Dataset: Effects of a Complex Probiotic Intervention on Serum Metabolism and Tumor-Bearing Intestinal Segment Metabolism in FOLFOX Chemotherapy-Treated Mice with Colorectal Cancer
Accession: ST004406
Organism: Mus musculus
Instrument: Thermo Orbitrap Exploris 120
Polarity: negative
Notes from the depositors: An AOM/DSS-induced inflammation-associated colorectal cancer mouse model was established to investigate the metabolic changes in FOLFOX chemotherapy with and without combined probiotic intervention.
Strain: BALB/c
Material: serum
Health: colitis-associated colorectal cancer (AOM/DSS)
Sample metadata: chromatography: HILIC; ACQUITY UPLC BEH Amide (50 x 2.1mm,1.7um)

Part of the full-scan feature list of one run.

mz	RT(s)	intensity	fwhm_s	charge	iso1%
263.058	181	8.4e4	5	-	-
270.251	181	3.5e4	5	-	-
271.105	181	8.5e5	3	1	10
278.087	181	6.7e5	5	-	-
87.008	181	5.7e5	5	-	-
253.092	181	4.6e5	5	-	-
177.040	181	4.2e5	5	-	-
188.082	181	3.9e5	5	-	-
189.066	181	3.7e5	7	1	14
217.022	181	2.9e5	4	-	-
260.077	181	2.1e5	5	-	-
313.113	181	2.1e5	5	-	-
129.019	181	2.0e5	5	-	-
223.081	181	1.9e5	3	-	-
99.008	181	1.6e5	6	-	-
267.089	181	1.3e5	6	-	-
181.071	181	1.3e5	5	-	-
159.029	181	9.2e4	5	-	-
281.069	181	8.8e4	3	-	-
205.052	181	8.5e4	3	-	-
137.024	181	7.9e4	7	-	-
572.858	181	7.1e4	13	-	-
154.061	181	6.5e4	6	-	-
140.035	181	6.0e4	4	-	-
129.055	181	5.8e4	8	-	-
591.807	181	5.8e4	10	-	-
223.027	181	5.8e4	6	-	-
106.041	181	5.4e4	9	-	-
367.991	181	3.6e4	4	-	-
119.034	182	1.4e6	4	-	-
507.979	182	6.7e5	3	-	-
114.980	182	4.8e5	3	-	-
119.016	182	4.3e5	5	-	-
244.058	182	4.2e5	3	-	-
246.020	182	3.9e5	3	-	-
337.053	182	3.3e5	3	-	-
238.092	182	3.0e5	4	-	-
312.024	182	2.7e5	3	-	-
198.074	182	2.3e5	4	-	-
556.058	182	2.3e5	3	-	-
249.025	182	2.3e5	4	-	-
742.775	182	1.2e5	4	-	-
552.872	182	1.1e5	3	-	-
436.944	182	1.1e5	3	-	-
237.061	182	1.0e5	5	-	-
209.066	182	1.0e5	3	-	-
265.074	182	1.0e5	4	-	-
151.061	182	9.8e4	9	-	-
277.032	182	9.4e4	3	-	-
215.014	182	8.8e4	6	-	-
1022.666	182	8.7e4	3	-	-
494.955	182	8.6e4	4	-	-
842.750	182	8.0e4	3	-	-
200.032	182	7.8e4	3	-	-
465.968	182	7.5e4	4	-	-
201.016	182	7.1e4	3	-	-
199.001	182	7.1e4	3	-	-
132.946	182	6.7e4	5	-	-
922.698	182	6.5e4	4	-	-
207.050	182	6.4e4	6	-	-
512.931	182	6.2e4	5	-	-
168.990	182	5.6e4	3	-	-
338.968	182	4.6e4	3	-	-
509.861	182	4.1e4	5	-	-
686.808	183	1.6e6	3	1	16
310.933	183	1.4e6	4	1	8
101.024	183	1.3e6	3	-	-
588.832	183	1.1e6	4	1	16
744.850	183	9.6e5	3	-	-
392.879	183	9.3e5	5	1	8
784.785	183	9.2e5	3	1	29
187.001	183	9.1e5	3	-	-
410.001	183	7.7e5	3	1	11
505.962	183	7.6e5	3	-	-
407.985	183	7.3e5	3	-	-
294.902	183	6.9e5	5	1	6
490.855	183	6.6e5	5	1	9
142.975	183	6.2e5	3	-	-
604.863	183	5.9e5	3	1	15
882.761	183	4.8e5	3	1	30
603.939	183	4.6e5	2	-	-
159.965	183	4.6e5	4	1	8
434.946	183	4.4e5	3	-	-
746.851	183	4.2e5	3	-	-
336.970	183	3.9e5	4	-	-
454.917	183	3.4e5	3	-	-
158.969	183	3.4e5	5	-	-
552.896	183	2.9e5	3	-	-
532.923	183	2.9e5	3	-	-
842.827	183	2.8e5	3	-	-
605.957	183	2.7e5	3	-	-
982.728	183	2.7e5	3	-	-
115.059	183	2.6e5	3	-	-
412.955	183	2.6e5	5	-	-
310.009	183	2.2e5	3	-	-
314.979	183	2.2e5	5	-	-
353.208	183	2.2e5	5	1	23
509.977	183	2.2e5	3	-	-
128.071	183	2.1e5	3	-	-
980.738	183	2.1e5	3	-	-
510.932	183	2.1e5	4	-	-
238.993	183	2.1e5	4	-	-
137.996	183	2.1e5	5	-	-
228.063	183	2.1e5	3	-	-
436.905	183	2.0e5	3	-	-
714.894	183	1.9e5	2	2	81
212.956	183	1.9e5	5	-	-
338.928	183	1.9e5	3	-	-
226.048	183	1.8e5	3	-	-
356.939	183	1.5e5	3	-	-
172.985	183	1.4e5	3	-	-
391.151	183	1.4e5	3	-	-
480.931	183	1.4e5	3	-	-
452.900	183	1.3e5	3	-	-
196.058	183	1.3e5	2	-	-
377.209	183	1.3e5	4	-	-
630.900	183	1.3e5	3	-	-
690.808	183	1.3e5	3	-	-
1080.706	183	1.2e5	3	-	-
453.895	183	1.2e5	3	-	-
984.715	183	1.2e5	3	-	-
381.240	183	1.2e5	4	-	-
608.909	183	1.1e5	4	-	-
534.921	183	1.1e5	3	-	-
97.977	183	1.1e5	3	-	-
382.954	183	1.1e5	3	-	-
510.883	183	1.1e5	3	-	-
551.873	183	1.1e5	3	-	-
805.749	183	1.1e5	3	-	-
379.224	183	1.1e5	5	-	-
147.946	183	1.0e5	5	-	-
736.792	183	1.0e5	3	-	-
592.830	183	1.0e5	3	-	-
355.918	183	9.9e4	4	-	-
953.709	183	9.1e4	3	-	-
840.751	183	8.9e4	4	-	-
905.714	183	8.9e4	3	-	-
737.788	183	8.5e4	3	-	-
1082.690	183	8.2e4	3	-	-
855.733	183	8.1e4	3	-	-
741.850	183	7.9e4	3	-	-
670.835	183	7.9e4	8	-	-
202.938	183	7.4e4	3	-	-
924.691	183	7.2e4	3	-	-
171.006	183	7.0e4	4	-	-
188.999	183	6.7e4	3	-	-
854.737	183	6.5e4	3	-	-
149.944	183	5.9e4	5	-	-
707.774	183	5.7e4	3	-	-
494.852	183	3.6e4	4	-	-
294.118	183	6.5e5	4	1	9
648.849	183	2.9e5	5	1	24
215.007	183	2.5e5	3	-	-
267.074	183	2.2e5	4	-	-
242.043	183	2.2e5	3	-	-
179.038	183	2.0e5	5	-	-
352.212	183	1.5e5	5	-	-
550.875	183	1.4e5	5	-	-
644.798	183	1.4e5	6	-	-
142.020	183	1.3e5	44	-	-
217.011	183	1.3e5	4	-	-
221.154	183	1.3e5	4	-	-
262.092	183	1.1e5	4	-	-
463.952	183	9.6e4	3	-	-
490.913	183	9.5e4	5	-	-
824.721	183	8.8e4	4	-	-
411.089	183	8.7e4	3	-	-
561.929	183	7.9e4	3	-	-
435.029	183	7.8e4	4	-	-
244.082	183	6.6e4	5	-	-
210.962	183	6.3e4	3	-	-
768.811	183	5.6e4	4	-	-
826.715	183	5.0e4	6	-	-
728.741	183	4.8e4	4	-	-
110.024	183	4.6e4	8	-	-
204.077	183	4.1e4	5	-	-
144.066	183	3.8e4	4	-	-
235.120	184	1.1e5	5	-	-
203.093	184	8.0e4	6	-	-
380.256	184	5.0e4	13	-	-
689.782	184	4.7e4	8	1	60
189.975	185	1.5e5	5	-	-
546.822	185	1.0e5	9	-	-
154.036	185	1.0e5	5	-	-
252.892	185	9.9e4	7	-	-
277.073	185	9.4e4	2	-	-
726.744	185	6.7e4	8	-	-
195.050	185	4.7e4	9	-	-
116.959	185	3.0e4	4	-	-
643.088	185	2.9e4	10	-	-
248.972	185	2.8e4	13	-	-
299.259	185	2.4e4	13	-	-
350.868	185	1.9e5	9	-	-
264.072	185	1.8e5	2	-	-
448.845	185	1.3e5	9	-	-
367.104	185	1.1e5	4	-	-
117.954	185	7.7e4	4	-	-
378.240	185	7.6e4	15	-	-
352.866	185	5.5e4	8	-	-
135.029	185	5.1e4	5	-	-
